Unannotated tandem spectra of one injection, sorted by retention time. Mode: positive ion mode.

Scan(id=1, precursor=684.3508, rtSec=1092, peak_list={268.9438: 78, 354.9687: 95, 361.9283: 113, 392.9697: 72, 429.0494: 1000, 430.0013: 297, 431.0682: 121, 569.7120: 73, 583.6062: 99, 584.6666: 138, 586.5972: 164, 651.8656: 69, 656.7883: 104, 660.3680: 86, 661.5244: 69, 665.3162: 87, 666.5619: 340, 667.6113: 155})

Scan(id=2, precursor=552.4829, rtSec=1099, peak_list={359.8599: 143, 361.8675: 1000, 362.8927: 97, 471.6512: 89, 472.0560: 67, 473.0474: 98, 474.1053: 93, 490.2719: 119, 490.5480: 112, 491.3244: 97, 491.9225: 145, 492.2402: 88, 492.4983: 77, 492.6894: 74, 493.1826: 81, 494.6721: 109, 523.2972: 78, 523.8136: 123})

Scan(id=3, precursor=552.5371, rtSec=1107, peak_list={359.9286: 190, 361.8801: 1000, 362.8831: 121, 455.2336: 136, 471.6964: 96, 472.5008: 95, 473.4449: 110, 475.9437: 94, 489.8323: 95, 490.7150: 99, 491.1565: 313, 491.6891: 110, 492.1524: 116, 492.7923: 133, 494.2021: 85, 522.6399: 131, 523.1645: 91, 523.7322: 134})

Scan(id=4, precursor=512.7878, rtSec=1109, peak_list={455.2139: 540, 484.7685: 511, 486.2890: 446, 486.7736: 620, 490.5994: 641, 491.0522: 538, 491.8251: 611, 492.0956: 400, 492.6742: 689, 493.3664: 439, 494.5784: 555, 494.7962: 410, 495.4508: 714, 498.7700: 427, 504.4930: 432, 504.8505: 404, 507.0428: 495, 511.2128: 1000})

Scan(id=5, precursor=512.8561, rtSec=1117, peak_list={455.2414: 265, 476.1227: 163, 485.0577: 253, 485.5016: 143, 487.8590: 155, 490.5231: 270, 490.8083: 145, 491.3791: 286, 491.8001: 227, 492.2261: 220, 492.4231: 210, 493.3171: 173, 493.5859: 210, 494.3553: 181, 494.8091: 274, 497.9957: 168, 504.3973: 193, 511.2493: 1000})

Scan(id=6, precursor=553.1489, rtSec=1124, peak_list={361.8431: 1000, 362.8363: 468, 471.7261: 225, 472.3371: 202, 490.7864: 202, 491.2570: 292, 491.7236: 443, 492.1605: 222, 492.8525: 332, 493.2648: 215, 495.1353: 257, 495.9435: 306, 508.8510: 214, 523.0645: 218, 523.7513: 371, 524.7240: 318, 533.7491: 206, 534.2483: 255})

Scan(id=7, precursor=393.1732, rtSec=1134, peak_list={186.9279: 658, 249.1350: 440, 268.0707: 1000, 269.1656: 638, 281.0967: 851, 291.7617: 817, 293.1743: 468, 310.3669: 572, 330.0293: 582, 331.9905: 467, 335.1553: 629, 347.0660: 501, 351.1146: 609, 368.8506: 505, 376.0861: 893, 376.3282: 959, 385.7410: 582, 390.9510: 539})

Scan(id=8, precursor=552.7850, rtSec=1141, peak_list={361.8654: 1000, 473.9205: 206, 475.0440: 224, 475.4433: 237, 478.4375: 275, 486.9283: 231, 490.3039: 224, 491.3967: 238, 492.6683: 469, 503.2681: 305, 506.7983: 267, 507.7337: 267, 512.5571: 266, 521.7651: 207, 531.0510: 340, 531.5446: 580, 536.1298: 250, 543.5793: 220})

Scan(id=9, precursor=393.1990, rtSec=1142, peak_list={217.1154: 462, 250.3031: 494, 251.1993: 453, 267.1408: 699, 268.1494: 1000, 269.2335: 541, 281.1184: 693, 291.9954: 633, 334.0065: 458, 347.9564: 737, 348.8823: 480, 363.9416: 549, 368.7033: 465, 373.1961: 535, 375.8194: 492, 376.0011: 556, 376.2044: 712, 388.3977: 543})

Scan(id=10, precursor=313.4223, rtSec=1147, peak_list={108.9906: 376, 117.0531: 492, 134.0531: 334, 137.0911: 278, 139.0531: 885, 140.1758: 71, 145.0840: 110, 150.9564: 61, 159.1779: 202, 193.8352: 132, 198.8962: 61, 222.8971: 145, 239.1007: 236, 257.2521: 1000, 271.9283: 98, 281.1783: 289, 294.0215: 134, 299.0587: 375})

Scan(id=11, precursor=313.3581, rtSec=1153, peak_list={109.1017: 521, 123.0518: 151, 125.0214: 394, 137.1421: 118, 165.2089: 537, 172.1465: 1000, 173.0483: 75, 213.1771: 104, 221.2332: 325, 249.0531: 621, 255.0209: 195, 257.1728: 500, 268.9282: 465, 282.8229: 24, 286.8029: 344, 292.8654: 373, 295.2281: 573, 296.1143: 155})

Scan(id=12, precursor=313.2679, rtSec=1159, peak_list={111.1468: 209, 135.1114: 41, 153.1146: 179, 203.0166: 61, 239.2404: 198, 244.0836: 89, 253.9585: 91, 255.9592: 171, 257.1600: 1000, 258.2718: 172, 265.8611: 46, 291.8936: 439})

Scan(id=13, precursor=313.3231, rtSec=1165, peak_list={111.0136: 414, 115.0532: 151, 123.1603: 1000, 139.1336: 104, 159.1153: 246, 159.9908: 362, 164.0516: 116, 222.8964: 125, 239.0922: 245, 241.2405: 272, 248.9906: 251, 257.2461: 377, 263.2093: 122, 286.8029: 231, 288.1468: 559, 296.2090: 202, 311.2721: 241, 311.8036: 535})

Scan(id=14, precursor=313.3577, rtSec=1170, peak_list={109.1124: 349, 137.1786: 892, 139.1780: 922, 182.0526: 920, 230.1114: 91, 235.8967: 792, 239.1667: 45, 253.2674: 99, 257.2393: 233, 268.9228: 787, 273.8868: 857, 284.7412: 1000, 292.7732: 288, 294.1771: 230})

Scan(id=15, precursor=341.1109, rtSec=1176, peak_list={116.8967: 350, 125.0839: 202, 151.0531: 590, 234.1461: 271, 235.1150: 369, 242.3032: 471, 265.1595: 1000, 266.0891: 571, 283.1157: 175, 285.1577: 940, 294.7719: 337, 295.7095: 814, 296.8090: 263, 296.9321: 189, 299.1153: 462, 306.8340: 558, 318.2405: 336, 322.8655: 495})

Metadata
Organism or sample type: Fungi
Instrument: amaZon X
Preparation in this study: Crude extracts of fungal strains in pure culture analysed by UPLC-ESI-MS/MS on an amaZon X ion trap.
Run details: method: UPLC-ESI-MS/MS, amaZon X; setting: root endosphere isolate; material: crude extract of pure fungal culture
Title: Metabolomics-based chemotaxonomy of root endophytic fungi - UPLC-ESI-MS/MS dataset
